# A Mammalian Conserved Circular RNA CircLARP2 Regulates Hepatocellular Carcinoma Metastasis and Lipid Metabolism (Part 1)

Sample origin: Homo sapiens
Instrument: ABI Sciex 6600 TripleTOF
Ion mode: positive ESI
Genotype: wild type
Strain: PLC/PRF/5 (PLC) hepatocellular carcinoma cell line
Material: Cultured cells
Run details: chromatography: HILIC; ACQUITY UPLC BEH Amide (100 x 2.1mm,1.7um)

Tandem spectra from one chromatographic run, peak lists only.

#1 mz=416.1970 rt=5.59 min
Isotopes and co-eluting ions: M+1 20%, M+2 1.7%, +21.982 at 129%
[154.0596,100]; [136.0474,39]

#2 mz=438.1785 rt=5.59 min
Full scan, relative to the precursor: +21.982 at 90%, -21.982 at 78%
[176.0397,100]; [154.0561,3]; [134.0161,6]

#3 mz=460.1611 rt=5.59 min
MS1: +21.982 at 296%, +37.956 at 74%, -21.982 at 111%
[329.0893,57]; [311.0728,4]; [176.0397,100]; [134.0161,5]

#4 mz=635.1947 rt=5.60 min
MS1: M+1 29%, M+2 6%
[482.1430,98]; [329.0842,100]; [176.0416,14]

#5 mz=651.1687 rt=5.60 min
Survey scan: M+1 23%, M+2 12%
[651.1769,5]; [498.1049,36]; [482.1368,50]; [345.0658,100]; [329.0919,51]; [192.0144,19]; [176.0397,5]

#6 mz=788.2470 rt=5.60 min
[635.1865,10]; [482.1430,100]; [329.0893,10]

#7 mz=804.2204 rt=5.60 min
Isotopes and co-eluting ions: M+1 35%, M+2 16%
[804.2151,17]; [651.1984,6]; [651.1769,13]; [635.2007,17]; [498.1112,100]; [482.1338,43]; [345.0710,21]; [329.0893,9]; [329.0740,6]; [192.0183,4]

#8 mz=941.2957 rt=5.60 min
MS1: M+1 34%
[941.2953,45]; [788.2356,15]; [635.1936,100]; [482.1338,10]; [329.0919,6]

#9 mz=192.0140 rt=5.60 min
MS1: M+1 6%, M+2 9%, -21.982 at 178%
[105.0740,100]

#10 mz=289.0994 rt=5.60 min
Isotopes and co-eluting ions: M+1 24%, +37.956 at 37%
[178.0479,25]; [176.0472,50]; [176.0342,50]; [158.1133,25]; [158.0355,25]; [136.0244,25]; [134.0193,100]

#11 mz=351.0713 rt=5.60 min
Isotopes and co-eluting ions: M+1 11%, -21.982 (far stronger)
[198.0270,40]; [198.0171,100]; [176.0342,60]; [136.0556,60]; [134.0144,80]; [132.0016,40]; [128.9615,80]; [128.9487,40]; [104.9948,80]; [86.9939,20]

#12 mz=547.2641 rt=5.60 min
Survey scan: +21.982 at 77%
[329.0867,3]; [285.1307,60]; [154.0561,100]; [136.0572,3]; [136.0474,7]; [136.0359,3]; [132.0678,3]

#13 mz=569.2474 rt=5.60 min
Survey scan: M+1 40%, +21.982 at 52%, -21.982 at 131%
[482.1461,8]; [460.1588,8]; [329.0970,17]; [307.1077,100]; [289.1047,12]; [289.0832,12]; [176.0342,74]; [154.0736,4]; [154.0509,12]; [136.0507,4]

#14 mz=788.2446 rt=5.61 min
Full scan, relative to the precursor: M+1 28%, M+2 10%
[635.1971,8]; [482.1430,100]; [329.0893,12]

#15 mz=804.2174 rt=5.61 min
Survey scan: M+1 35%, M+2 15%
[651.1769,15]; [635.1936,25]; [498.1018,100]; [482.1430,58]; [345.0658,22]; [329.0944,16]; [192.0222,5]; [192.0066,5]; [176.0379,4]

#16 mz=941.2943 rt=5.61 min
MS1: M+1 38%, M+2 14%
[941.3082,44]; [788.2513,16]; [635.1971,100]; [482.1461,13]; [329.0995,4]

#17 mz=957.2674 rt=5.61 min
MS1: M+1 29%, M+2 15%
[957.2755,76]; [804.2469,24]; [788.2947,16]; [788.2593,32]; [788.2356,25]; [651.1877,100]; [635.2255,29]; [635.1971,57]; [482.1399,19]; [345.0579,10]

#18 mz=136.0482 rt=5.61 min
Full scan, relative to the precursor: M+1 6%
[109.0066,100]

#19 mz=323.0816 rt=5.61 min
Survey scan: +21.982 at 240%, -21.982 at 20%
[192.0107,71]; [173.9950,9]; [154.0580,17]; [149.9917,17]; [136.0459,100]; [112.0350,9]

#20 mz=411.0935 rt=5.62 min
[329.0922,21]; [311.0781,5]; [287.0610,5]; [179.0282,5]; [176.0381,100]; [158.0198,5]; [134.0227,16]; [134.0097,5]

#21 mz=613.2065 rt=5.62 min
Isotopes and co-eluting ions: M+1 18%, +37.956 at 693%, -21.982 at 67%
[482.1404,64]; [460.1442,13]; [416.1918,37]; [329.0973,79]; [286.1356,13]; [285.1310,100]; [176.0399,13]; [154.0563,71]; [136.0492,13]; [132.0712,13]

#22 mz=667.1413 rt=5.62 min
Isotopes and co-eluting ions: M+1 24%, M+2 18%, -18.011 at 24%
[514.0948,19]; [498.1243,50]; [483.1561,19]; [361.0714,19]; [361.0420,77]; [345.0661,100]; [329.0845,37]; [207.9893,19]; [192.0166,37]; [132.0777,19]

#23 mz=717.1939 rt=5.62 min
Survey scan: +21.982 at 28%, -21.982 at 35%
[635.2049,30]; [635.1801,18]; [482.1404,100]; [330.0974,6]; [329.1228,6]; [329.1024,33]; [324.0768,6]; [285.1239,6]; [176.0343,6]; [154.0511,6]

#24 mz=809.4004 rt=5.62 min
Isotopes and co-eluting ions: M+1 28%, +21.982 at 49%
[547.2946,15]; [547.2518,12]; [482.1219,6]; [416.1975,100]; [285.1239,44]; [154.0650,6]

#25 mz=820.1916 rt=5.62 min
[820.1988,25]; [651.1776,46]; [651.1489,33]; [514.0820,33]; [498.1055,100]; [438.1908,16]; [416.1975,25]; [361.0233,16]; [345.0661,25]; [192.0068,16]

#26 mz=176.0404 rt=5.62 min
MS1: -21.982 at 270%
[143.0052,67]; [142.9984,33]; [134.0162,67]; [86.9887,100]; [62.9816,100]

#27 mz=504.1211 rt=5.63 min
[393.0469,29]; [351.0908,29]; [334.0511,29]; [329.0973,43]; [307.1129,29]; [198.0153,14]; [176.0399,58]; [154.0633,58]; [136.0508,100]; [128.9568,14]

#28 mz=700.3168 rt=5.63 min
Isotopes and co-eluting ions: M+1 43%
[482.1404,9]; [460.1714,9]; [438.1790,40]; [438.1526,13]; [329.0948,9]; [307.1080,100]; [285.1405,9]; [176.0493,4]; [176.0381,9]; [154.0580,9]

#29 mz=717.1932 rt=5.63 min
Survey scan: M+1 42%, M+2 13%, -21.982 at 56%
[635.2368,12]; [635.1837,29]; [482.1250,100]; [411.0789,6]; [345.0479,6]; [329.0973,38]; [329.0743,23]; [329.0540,6]; [323.0783,6]; [176.0474,6]

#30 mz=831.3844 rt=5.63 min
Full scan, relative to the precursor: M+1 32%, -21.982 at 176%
[569.2435,21]; [525.1458,10]; [482.1528,21]; [438.2202,21]; [438.1967,41]; [438.1732,100]; [438.1526,10]; [438.1437,21]; [329.0845,10]; [307.1129,10]

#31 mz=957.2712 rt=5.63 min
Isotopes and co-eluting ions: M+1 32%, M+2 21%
[957.2635,83]; [915.2661,7]; [804.2079,28]; [788.2443,28]; [788.2167,27]; [651.1633,100]; [635.2049,49]; [498.1149,9]; [482.1374,16]; [345.0714,11]

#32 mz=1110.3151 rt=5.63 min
[1110.3290,100]; [957.2809,14]; [957.2461,14]; [941.3049,14]; [804.2358,72]; [788.2759,28]; [788.2364,49]; [498.1180,14]; [482.1589,14]; [345.0583,7]

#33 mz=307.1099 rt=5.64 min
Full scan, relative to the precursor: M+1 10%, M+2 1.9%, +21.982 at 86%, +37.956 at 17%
[176.0416,100]; [158.0320,20]; [154.0544,5]; [136.0474,10]; [134.0193,91]; [132.0727,12]; [90.0545,3]; [86.9926,17]

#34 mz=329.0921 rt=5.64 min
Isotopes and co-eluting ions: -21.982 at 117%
[176.0416,100]; [158.0285,17]; [134.0177,61]; [86.9926,6]

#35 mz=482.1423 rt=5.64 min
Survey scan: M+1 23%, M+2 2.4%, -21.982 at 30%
[329.0919,97]; [176.0379,100]; [154.0579,6]; [134.0145,5]

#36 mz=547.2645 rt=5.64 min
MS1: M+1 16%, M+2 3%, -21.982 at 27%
[329.0893,4]; [285.1212,59]; [176.0379,4]; [154.0579,100]; [136.0441,7]; [132.0840,4]

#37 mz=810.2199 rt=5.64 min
[639.1451,40]; [547.2743,40]; [504.1353,40]; [504.1006,40]; [482.1184,40]; [417.2097,100]; [416.2029,100]; [286.1187,40]; [285.1355,100]; [154.0544,60]

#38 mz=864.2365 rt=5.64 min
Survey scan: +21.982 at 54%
[804.2151,100]; [651.1841,28]; [651.1734,19]; [635.2043,28]; [635.1830,19]; [498.1144,99]; [482.1739,9]; [482.1492,28]; [482.1122,28]; [285.1212,9]

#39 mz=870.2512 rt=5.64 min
[788.2830,24]; [788.2396,71]; [635.2043,100]; [635.1618,59]; [564.1649,24]; [564.1282,12]; [482.1461,67]; [329.1021,12]; [329.0791,24]; [176.0305,12]

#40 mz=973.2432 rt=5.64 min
[804.2430,48]; [804.2151,98]; [804.1912,91]; [667.1884,63]; [667.1593,79]; [667.1411,100]; [651.1806,79]; [651.1411,48]; [498.1176,32]; [361.0363,48]

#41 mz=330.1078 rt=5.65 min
[177.0405,100]; [176.0491,54]; [135.0233,27]; [134.0242,27]; [134.0128,27]; [115.0370,27]; [97.0226,27]; [86.9926,14]; [85.0234,14]; [73.0226,14]

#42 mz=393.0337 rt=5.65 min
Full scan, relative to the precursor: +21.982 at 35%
[176.0323,20]; [128.9583,100]

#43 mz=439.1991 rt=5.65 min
[329.0817,4]; [308.1182,8]; [177.0424,44]; [176.0435,100]; [158.0285,12]; [154.0509,4]; [134.0177,8]

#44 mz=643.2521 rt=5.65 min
[482.1338,50]; [453.1233,25]; [453.0904,25]; [337.1451,75]; [329.1148,25]; [329.0868,50]; [315.0560,25]; [184.0872,25]; [176.0398,100]; [154.0509,25]

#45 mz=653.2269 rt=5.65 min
[500.1048,40]; [484.1106,40]; [482.1431,80]; [347.0682,80]; [347.0525,60]; [329.1148,40]; [329.1046,80]; [329.0868,100]; [194.0057,40]; [193.0264,20]

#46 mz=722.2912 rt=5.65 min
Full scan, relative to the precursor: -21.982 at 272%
[722.2949,25]; [482.1585,25]; [482.1400,75]; [482.1060,25]; [460.1438,75]; [329.1021,100]; [329.0766,75]; [307.1053,25]; [285.1236,25]; [154.0579,25]

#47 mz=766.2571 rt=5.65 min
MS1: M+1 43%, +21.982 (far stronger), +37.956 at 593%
[646.0736,33]; [635.2361,67]; [635.2043,100]; [635.1689,67]; [498.1176,33]; [482.1461,33]; [416.1685,33]; [329.0842,33]; [176.0435,33]; [154.0527,33]

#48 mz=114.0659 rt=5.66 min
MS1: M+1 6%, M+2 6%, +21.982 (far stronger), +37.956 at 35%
[44.0511,100]

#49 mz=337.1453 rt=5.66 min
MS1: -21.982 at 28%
[184.0929,91]; [184.0090,7]; [176.0379,58]; [162.0174,7]; [158.0356,7]; [158.0197,7]; [134.0259,7]; [134.0193,37]; [125.0249,100]; [86.9913,7]

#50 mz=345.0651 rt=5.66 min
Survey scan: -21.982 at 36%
[192.0145,100]; [184.0967,14]; [176.0379,35]; [173.9986,7]; [149.9881,14]; [134.0193,14]; [125.0186,14]; [104.9920,7]; [104.9833,7]; [102.9630,7]

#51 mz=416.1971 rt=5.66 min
[154.0579,100]; [136.0491,38]

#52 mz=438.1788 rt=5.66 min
[307.1127,4]; [176.0398,100]; [134.0210,5]

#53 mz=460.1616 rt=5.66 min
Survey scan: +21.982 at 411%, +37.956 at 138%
[329.0869,76]; [311.0927,7]; [307.0856,3]; [287.0703,7]; [287.0536,3]; [176.0417,100]; [162.8896,3]; [158.0232,3]; [134.0128,7]; [132.0711,3]

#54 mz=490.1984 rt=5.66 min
[337.1296,15]; [329.0970,45]; [300.0443,15]; [184.0891,74]; [176.0417,75]; [125.0249,100]; [125.0108,30]; [70.0608,15]

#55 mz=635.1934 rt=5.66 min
[482.1432,100]; [329.0869,87]; [176.0398,25]; [134.0210,6]

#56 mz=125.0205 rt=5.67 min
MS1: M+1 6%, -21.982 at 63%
[42.0314,100]

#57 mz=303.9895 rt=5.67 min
[144.9982,100]

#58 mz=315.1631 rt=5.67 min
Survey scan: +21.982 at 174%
[184.0910,38]; [176.0342,26]; [144.9999,7]; [144.9898,7]; [134.0161,26]; [128.9440,7]; [125.0186,100]; [119.9982,7]; [86.9886,7]; [62.9827,7]

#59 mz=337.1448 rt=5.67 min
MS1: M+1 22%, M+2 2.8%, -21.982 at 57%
[184.1196,7]; [184.0948,65]; [184.0090,3]; [183.9976,10]; [176.0379,40]; [166.9844,3]; [158.0267,10]; [143.0067,3]; [134.0177,23]; [125.0202,100]

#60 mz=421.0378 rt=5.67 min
[359.0420,11]; [342.0107,11]; [282.0049,11]; [248.0152,11]; [198.0271,11]; [132.0033,11]; [128.9504,100]
